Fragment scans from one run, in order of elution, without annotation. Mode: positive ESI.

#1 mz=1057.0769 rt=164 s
136.070 600
176.063 154
485.984 178
505.849 110
546.028 149
555.191 187
632.748 62
641.752 130
691.739 183
693.860 130
719.729 178
721.209 211
743.600 202
881.632 211
892.635 154
895.235 178
943.982 999
944.245 101
944.995 298
945.805 86
946.003 120
977.013 96
1004.919 226
1021.900 144
1021.989 235
1039.909 106
1039.998 101
1049.932 86

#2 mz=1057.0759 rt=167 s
132.904 270
136.074 999
137.078 770
401.876 243
431.820 236
555.773 319
586.922 180
617.926 340
626.540 291
632.788 243
660.323 160
670.917 187
693.729 243
790.013 194
803.734 153
858.239 305
882.389 180
894.218 222
937.840 180
943.992 874
944.994 451
945.036 340
945.738 243
946.020 160
950.617 236
954.862 166
1009.955 250
1018.683 173

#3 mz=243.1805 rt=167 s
55.024 220
99.046 460
102.092 637
102.141 54
118.946 54
123.116 480
129.048 220
145.020 113
145.050 818
146.055 260
162.071 181
165.108 181
175.038 225
175.900 230
180.914 264
188.091 166
202.110 999
203.254 54

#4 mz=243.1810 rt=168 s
52.959 93
69.013 96
82.918 103
86.113 101
88.913 127
94.060 86
99.037 115
101.020 74
102.091 999
105.069 151
121.102 110
122.106 65
123.117 158
128.107 266
142.976 108
145.048 443
155.974 69
158.919 91
162.076 201
166.954 79
168.920 101
184.084 72
184.170 113
195.918 115
202.100 472
203.112 84
203.915 132
226.046 91

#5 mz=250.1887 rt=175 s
53.077 76
101.024 188
102.092 999
102.123 214
103.091 159
104.094 185
108.081 156
116.104 601
116.126 148
117.106 138
123.115 362
124.115 141
131.000 159
135.068 159
136.075 159
140.047 101
142.121 90
145.044 156
168.925 152
171.094 152
198.187 181
198.930 127
202.098 177
204.072 112
212.987 87
216.948 163
234.942 101
244.946 105

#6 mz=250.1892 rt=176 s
52.041 91
57.916 77
92.083 75
94.978 84
95.087 162
98.087 82
102.091 999
103.095 91
107.049 91
108.093 60
111.079 60
114.046 70
116.106 665
117.117 98
120.062 70
121.092 70
123.116 455
124.115 79
128.118 90
145.013 67
145.054 79
167.062 81
181.957 77
184.176 84
199.188 75
202.106 65
207.874 74
216.950 82

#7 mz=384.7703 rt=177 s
86.050 243
102.093 549
122.989 231
123.118 231
128.112 306
145.048 219
172.103 289
177.071 254
185.171 237
202.106 999
234.165 191
245.142 162
250.916 162
272.945 248
278.882 75
282.825 167
284.951 185
285.193 214
302.200 196
312.717 323
321.242 219
331.218 139

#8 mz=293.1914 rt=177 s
73.060 255
80.942 185
82.911 315
89.946 320
99.044 413
101.021 261
102.090 852
108.079 223
118.066 223
118.916 190
119.085 212
123.116 684
123.144 244
128.107 141
145.048 999
145.844 185
163.921 195
166.068 185
176.153 103
184.159 92
192.134 233
200.035 185
202.104 489
203.112 380
232.890 195
240.963 239
288.916 223
291.166 147

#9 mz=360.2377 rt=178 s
93.071 273
99.043 265
105.065 336
116.105 999
117.949 414
159.064 273
217.117 180
230.004 297
260.878 226
294.942 320
321.146 437

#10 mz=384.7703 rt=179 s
44.907 220
102.069 232
102.091 999
124.115 274
166.158 250
202.106 482
210.886 220
258.911 244
263.104 244
284.179 410
295.198 184
317.954 119
321.157 226
324.221 262
324.335 214
330.849 232

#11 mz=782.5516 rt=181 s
169.972 326
184.168 326
186.180 358
302.998 305
338.814 358
385.277 421
386.266 400
387.856 315
394.200 252
394.762 326
399.291 358
422.810 347
454.762 158
469.114 337
472.552 337
481.651 179
490.369 179
498.015 463
503.783 368
508.135 221
555.858 358
573.666 147
596.733 379
608.788 179
646.845 242
696.107 358
782.551 999

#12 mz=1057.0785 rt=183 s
115.088 149
136.072 782
137.069 179
139.036 157
140.068 217
154.096 149
461.784 128
493.039 136
516.790 149
525.254 187
566.959 162
643.089 170
658.989 132
671.918 157
696.795 183
714.709 153
753.883 145
758.042 140
820.609 128
831.914 149
835.880 128
837.722 140
838.586 132
872.055 140
873.367 136
899.302 157
907.360 132
943.995 999

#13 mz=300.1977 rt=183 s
60.075 297
61.887 213
81.082 297
99.043 282
102.092 247
110.089 228
114.120 213
115.064 311
116.109 638
117.108 257
123.118 712
126.054 242
143.094 999
144.063 208
145.050 979
153.045 198
156.098 331
158.839 311
159.064 504
170.021 203
170.080 272
202.106 613
209.130 208
227.136 356
228.114 198
232.192 257
245.143 554
255.044 218

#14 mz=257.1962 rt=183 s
53.074 432
80.974 313
82.904 381
101.022 466
106.983 339
108.079 372
116.104 999
117.117 305
123.112 356
126.952 415
165.899 372
170.091 339
200.939 279
209.084 152

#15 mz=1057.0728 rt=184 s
78.030 176
136.070 414
137.078 300
174.927 166
277.137 160
306.173 150
405.415 160
563.844 217
592.776 197
599.706 217
601.726 135
630.977 145
681.636 217
708.634 171
747.589 171
757.285 150
809.805 171
858.734 305
890.959 155
904.651 176
921.999 207
943.993 999
944.069 171
944.948 181
945.012 248
951.641 135
959.813 171
1024.434 197

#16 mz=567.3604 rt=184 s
123.115 226
145.050 172
158.989 157
175.172 217
198.899 192
202.106 999
203.117 162
228.119 226
284.192 226
289.000 172
290.193 217
298.827 207
301.341 280
361.901 148
367.832 153
373.888 182
379.388 197
385.284 162
402.227 231
405.759 148
435.160 143
445.249 212
451.977 187
485.278 580
486.250 212
486.282 354
537.619 153
567.368 571

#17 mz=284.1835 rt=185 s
80.893 135
99.044 319
101.022 203
101.126 203
102.093 195
110.093 188
115.064 229
121.096 131
123.117 657
128.107 267
131.977 154
143.090 376
145.047 999
146.053 124
171.097 154
178.105 176
179.986 131
180.162 146
200.897 210
202.066 124
202.105 815
203.105 143
204.117 188
208.925 154
214.961 210
223.105 143
227.131 116
266.174 165

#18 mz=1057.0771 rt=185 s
47.974 93
118.885 101
133.983 302
136.071 356
137.078 349
210.109 294
432.846 217
526.705 302
597.495 380
694.206 364
724.034 263
743.703 279
789.979 209
834.625 232
853.086 333
854.377 279
858.285 294
858.687 225
871.249 178
899.588 170
913.990 201
943.976 999
944.294 178
944.981 418
945.156 325
945.982 217
946.552 318
1037.958 194

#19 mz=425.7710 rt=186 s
88.099 159
101.022 127
123.116 105
124.113 119
143.094 140
144.104 138
145.046 197
146.055 111
162.074 238
184.090 116
184.129 259
197.137 162
202.107 999
203.106 113
227.137 262
228.115 105
243.146 105
245.150 138
256.158 122
265.171 116
271.083 127
271.165 105
284.188 119
297.679 119
299.082 105
299.192 108
327.222 154
367.252 221

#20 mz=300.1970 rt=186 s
70.921 286
82.050 238
92.088 199
99.045 422
101.044 204
102.088 451
103.091 242
114.855 247
115.038 204
123.116 999
123.166 233
124.119 213
128.102 301
144.058 204
148.116 199
159.066 475
195.926 204
201.103 262
202.108 819
203.113 310
203.799 238
216.123 470
217.117 228
227.140 209
242.143 466
246.140 238
272.015 233
284.189 325

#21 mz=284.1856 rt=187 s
60.928 137
71.876 121
95.073 159
99.047 165
101.024 271
102.097 125
103.000 180
121.063 106
121.096 118
122.103 162
123.117 355
124.117 112
127.044 177
135.855 171
143.093 324
145.050 999
147.048 159
156.855 125
162.071 112
166.155 121
169.052 140
188.009 143
193.798 137
197.887 162
202.104 265
203.111 106
227.134 115
244.933 109

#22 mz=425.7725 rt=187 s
91.865 245
100.044 182
102.091 208
123.116 270
143.089 255
145.050 364
156.099 328
162.075 276
183.984 219
184.132 323
191.114 219
197.141 250
202.103 999
227.144 229
228.113 208
241.912 198
245.146 229
284.709 219
285.175 624
286.185 234
296.184 208
297.693 302
298.934 198
324.218 323
325.214 224
367.257 203
368.267 208
378.215 208

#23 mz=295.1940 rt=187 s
50.934 291
82.059 252
95.100 269
99.043 230
100.046 252
101.023 230
102.090 280
115.038 538
121.065 291
123.116 999
137.057 263
140.153 252
143.087 357
144.065 291
144.099 296
145.047 538
159.063 445
161.086 252
170.127 236
184.136 346
184.170 269
202.107 736
203.058 274
203.107 291
216.126 318
226.283 252
228.134 230
242.131 296

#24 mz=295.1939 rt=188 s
79.023 302
82.878 295
99.043 647
102.092 570
105.929 274
115.037 520
123.119 612
127.115 260
132.071 464
143.093 711
144.065 338
145.048 732
159.059 387
159.066 289
161.066 281
161.132 373
162.079 457
169.101 387
175.072 302
187.074 317
198.128 295
202.106 999
203.107 478
203.793 373
222.057 387
245.140 535
246.159 331
293.182 591

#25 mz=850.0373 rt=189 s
175.038 180
175.987 277
277.899 223
298.924 205
327.231 162
328.197 295
339.888 205
349.983 223
379.036 211
425.799 223
446.422 271
454.214 187
528.772 156
554.236 223
559.919 162
583.956 199
602.684 217
614.872 169
627.083 265
664.160 217
668.048 180
668.738 217
684.659 247
700.809 277
768.473 156
807.654 169
808.008 999
809.003 271

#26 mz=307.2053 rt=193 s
48.939 155
74.999 142
75.874 145
92.910 189
99.044 165
100.050 145
102.089 283
115.039 489
116.104 834
117.115 175
123.115 618
126.058 152
127.059 165
130.122 179
139.010 145
140.141 246
142.121 354
145.048 331
146.115 179
159.063 563
162.073 152
198.183 172
200.147 179
202.106 999
204.988 145
216.116 402
223.028 179
246.134 149

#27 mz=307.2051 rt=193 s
65.085 78
75.922 82
88.044 114
95.086 134
98.881 82
99.043 251
101.024 194
102.090 214
115.038 445
116.106 999
117.110 83
118.114 82
120.940 93
123.116 634
124.116 184
128.109 110
142.122 134
143.102 117
145.050 768
146.120 80
159.066 515
189.080 93
200.144 83
202.107 979
203.102 146
216.123 323
228.123 204
229.120 92

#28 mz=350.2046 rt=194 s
47.014 121
93.054 124
99.047 148
101.023 152
102.095 145
103.095 127
115.030 130
123.117 201
140.141 118
143.094 464
145.051 742
146.053 303
158.921 133
159.062 390
159.097 118
171.055 136
171.089 145
184.097 167
184.127 164
202.104 999
214.824 111
216.120 368
217.114 148
218.124 136
225.885 182
242.141 139
324.206 133
347.211 111

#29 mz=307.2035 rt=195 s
55.968 222
64.960 310
90.011 374
96.084 362
99.044 269
100.076 304
101.022 269
102.093 275
108.085 251
115.037 257
116.107 999
123.117 310
124.110 637
125.113 275
127.055 286
138.961 222
140.108 596
140.139 251
143.092 333
145.048 543
159.059 257
165.085 310
170.086 350
192.181 397
202.105 608
228.125 310
276.875 228
285.936 240

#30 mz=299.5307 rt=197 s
89.001 319
95.086 261
102.092 333
105.067 239
108.129 348
114.084 297
115.038 326
115.067 348
116.105 680
117.110 369
123.120 753
127.037 355
142.127 246
145.053 565
148.839 261
159.062 883
202.033 261
202.106 999
203.120 319
210.069 348
211.002 449
216.048 203
216.123 644
227.128 420
229.037 232
242.147 348
245.144 572
265.882 463

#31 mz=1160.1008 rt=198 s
181.053 185
237.079 152
237.232 152
238.101 176
239.089 999
240.093 209
241.063 442
242.064 185
367.260 124
499.295 133
568.377 157
585.356 109
591.686 176
624.748 143
668.712 138
673.652 195
739.151 209
742.271 219
747.622 162
773.397 209
824.713 105
845.418 276
863.600 105
935.623 157
943.970 143
945.004 128
971.695 233
986.399 114

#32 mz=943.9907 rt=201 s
320.152 326
395.474 380
414.774 228
516.270 510
571.665 282
599.829 228
643.720 315
694.647 239
707.279 348
733.971 402
744.855 185
776.722 521
881.048 271
943.991 999

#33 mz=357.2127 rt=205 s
99.045 329
101.018 180
102.090 180
110.899 153
115.037 340
120.056 180
123.115 374
140.144 191
143.094 763
145.050 618
146.922 172
156.109 243
159.068 262
159.073 303
176.094 251
184.130 355
195.879 198
202.108 823
203.103 176
214.975 165
216.121 999
222.093 202
223.093 161
231.874 195
236.136 232
242.138 333
245.144 296
324.208 464

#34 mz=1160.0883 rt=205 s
104.061 128
107.965 76
115.843 89
135.001 108
176.058 89
213.941 49
217.088 93
237.003 71
238.805 66
239.022 96
239.087 999
240.091 182
241.068 217
241.099 116
254.056 103
328.067 125
525.021 89
550.843 111
629.008 57
634.797 76
758.765 76
769.770 49
810.711 59
859.440 54
868.496 47
943.972 79
1007.944 64
1023.905 89

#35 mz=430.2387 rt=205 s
79.019 183
92.888 97
99.043 298
115.039 175
123.117 130
128.111 149
144.065 130
150.861 78
159.064 999
164.972 123
174.146 153
187.922 239
216.119 246
216.273 104
217.120 119
228.119 127
242.129 48
265.025 101
284.786 116
331.207 112
373.172 119
379.063 67
397.110 145
416.072 75

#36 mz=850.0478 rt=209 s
226.966 138
264.925 143
270.982 190
324.945 214
332.984 271
372.051 219
377.828 133
385.113 214
400.851 138
466.857 157
471.777 157
488.757 138
502.694 143
563.968 133
564.942 157
606.001 176
611.481 247
611.870 185
621.077 138
625.758 152
635.946 171
638.765 138
675.984 190
690.650 176
807.989 999
809.001 504
809.064 147
809.998 171

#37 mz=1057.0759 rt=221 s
136.020 241
136.074 999
140.068 217
308.203 212
413.267 203
505.679 193
521.856 130
580.872 154
598.756 130
623.827 154
638.971 154
662.672 164
734.785 183
741.837 251
761.613 125
792.678 125
829.744 140
859.668 125
879.624 188
943.334 222
943.986 405
944.116 159
944.963 425
945.000 193
946.001 135
946.444 145
995.986 125
996.601 130

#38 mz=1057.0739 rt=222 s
107.967 164
136.072 333
435.816 200
464.799 164
526.262 164
582.720 157
604.267 260
639.751 145
663.046 115
688.094 242
709.678 109
782.233 212
804.698 285
821.161 206
829.956 182
837.957 127
840.644 61
872.143 297
895.842 194
906.646 97
943.991 999
944.952 248
945.016 139
946.031 133
947.899 139
948.218 61
1030.609 182
1054.199 145

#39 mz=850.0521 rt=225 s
133.983 292
221.942 320
227.080 285
241.071 265
264.045 245
287.990 217
339.910 299
349.194 231
361.928 279
411.957 224
422.749 231
428.349 380
431.791 299
431.949 251
432.743 245
472.088 245
479.024 245
607.968 204
622.079 306
636.283 313
675.984 197
677.719 251
688.173 353
688.732 217
695.970 265
698.245 211
808.008 999
808.537 238

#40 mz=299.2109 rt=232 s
87.962 319
129.157 411
145.047 353
162.974 395
164.834 395
165.095 403
182.085 344
183.097 722
184.109 588
185.116 579
186.123 327
196.114 781
198.128 915
198.963 453
199.129 621
212.108 319
212.146 487
212.914 437
216.127 327
221.044 361
224.134 655
226.165 353
227.154 327
228.125 479
254.184 890
255.197 369
282.176 386
299.212 999

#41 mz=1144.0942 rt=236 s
129.064 176
178.999 159
191.232 181
221.103 198
222.152 214
223.091 999
223.134 296
224.096 214
225.102 148
233.748 170
259.062 269
456.967 307
603.774 203
634.171 203
640.225 269
751.818 302
758.645 252
776.713 203
809.131 181
825.828 230
834.890 280
842.741 176
847.086 209
855.710 159
935.014 263
943.996 604
944.918 220
1056.372 159

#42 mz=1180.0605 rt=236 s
55.978 248
107.963 186
122.916 176
133.990 197
143.960 280
145.054 264
162.809 347
226.957 217
259.058 999
260.059 155
261.065 166
265.171 202
341.203 176
349.142 223
490.162 238
617.812 202
642.145 280
801.749 197
814.729 228
887.570 212
896.880 238
943.991 771
944.045 181
945.050 176
952.545 197
1022.728 233
1033.654 176
1168.440 176

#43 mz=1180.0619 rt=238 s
158.876 158
198.172 273
198.899 189
219.281 168
259.056 999
260.056 158
277.064 252
277.100 231
311.862 189
522.516 231
588.857 168
598.912 174
643.194 158
666.696 268
695.749 258
742.190 189
771.455 200
780.159 200
796.589 205
825.788 221
828.736 174
845.667 163
880.191 174
917.092 247
944.007 552
972.675 168
982.021 242
1067.496 174

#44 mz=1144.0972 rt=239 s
158.956 111
206.221 132
223.028 118
223.093 999
224.102 226
259.055 115
262.021 159
271.316 101
449.784 138
505.742 95
550.465 128
610.709 84
632.868 91
665.653 159
672.216 213
700.782 118
712.751 152
715.182 135
749.354 108
783.108 88
806.699 105
816.986 108
870.715 108
893.557 88
895.712 111
909.951 105
943.964 95
944.003 223

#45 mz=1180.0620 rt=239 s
132.100 212
231.925 184
259.010 251
259.057 999
261.097 223
267.097 179
301.790 179
465.216 162
486.818 206
577.022 246
674.592 156
697.646 195
792.521 246
823.787 167
838.759 251
852.865 262
854.709 151
865.935 206
876.339 201
879.541 212
892.742 218
936.579 140
944.000 859
944.995 329
945.059 151
957.558 312
973.054 173
999.941 134

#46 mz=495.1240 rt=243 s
109.097 101
114.093 135
124.113 127
136.069 84
163.065 93
166.132 96
180.061 79
184.103 115
190.957 118
192.053 101
193.048 118
214.917 127
220.940 107
239.125 115
240.922 138
248.934 127
255.101 82
259.007 96
259.057 999
260.059 163
261.052 101
306.166 93
307.980 155
314.850 124
318.999 87
347.010 87
399.255 84
435.206 76

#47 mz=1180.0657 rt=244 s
45.003 106
258.006 43
259.056 999
259.135 106
260.062 157
261.058 74
263.078 72
471.366 72
674.846 53
712.975 123
760.834 53
769.731 59
784.847 60
805.987 53
807.700 60
810.848 55
921.993 55
927.264 49
935.994 47
943.930 62
943.994 208
944.989 130
945.053 51
945.989 59
946.038 49
986.968 55
1078.612 47
1103.912 53

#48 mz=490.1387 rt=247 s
125.012 313
134.020 183
151.028 199
185.008 235
193.042 999
194.039 126
195.038 175
199.017 142
203.061 219
236.173 256
239.180 118
263.149 150
263.831 142
273.076 134
285.216 179
311.107 146
325.250 122
328.207 126
354.844 166
369.816 142
369.866 138
374.862 97
375.822 126
392.984 179
410.851 195
430.828 114
444.141 162
474.136 110

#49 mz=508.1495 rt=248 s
64.931 70
125.014 78
126.997 71
129.001 82
139.036 116
165.046 177
180.037 91
190.822 70
191.775 75
191.830 71
193.042 999
194.044 134
195.037 175
200.953 86
232.095 71
234.082 64
255.047 75
294.908 78
296.187 66
308.836 64
362.973 77
368.886 64
379.807 68
381.026 64
451.301 71
462.140 80
463.140 91
505.330 78

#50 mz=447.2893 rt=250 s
111.953 145
115.909 142
129.988 161
130.936 98
140.129 107
164.929 126
171.102 171
202.069 117
221.032 149
233.069 136
238.208 98
254.126 136
276.084 187
288.168 92
293.835 101
297.339 114
297.892 126
304.052 114
316.876 117
318.888 89
319.895 107
329.189 123
336.166 126
345.196 101
349.079 145
416.977 114
445.766 101
447.294 999

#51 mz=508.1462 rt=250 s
49.043 84
87.013 297
117.069 336
154.984 290
169.015 214
193.046 999
193.892 107
194.008 297
194.044 305
237.143 130
242.938 305
298.868 450
300.843 282
319.198 297
322.900 244
324.049 252
326.267 290
326.907 366
383.735 275
394.125 236
431.163 183
462.139 137
505.294 198
505.330 191

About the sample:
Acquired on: maXis
Dose: 10 µM
Run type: standard
Extract: methanol
Dataset: NIH Pharmacologically Active Library
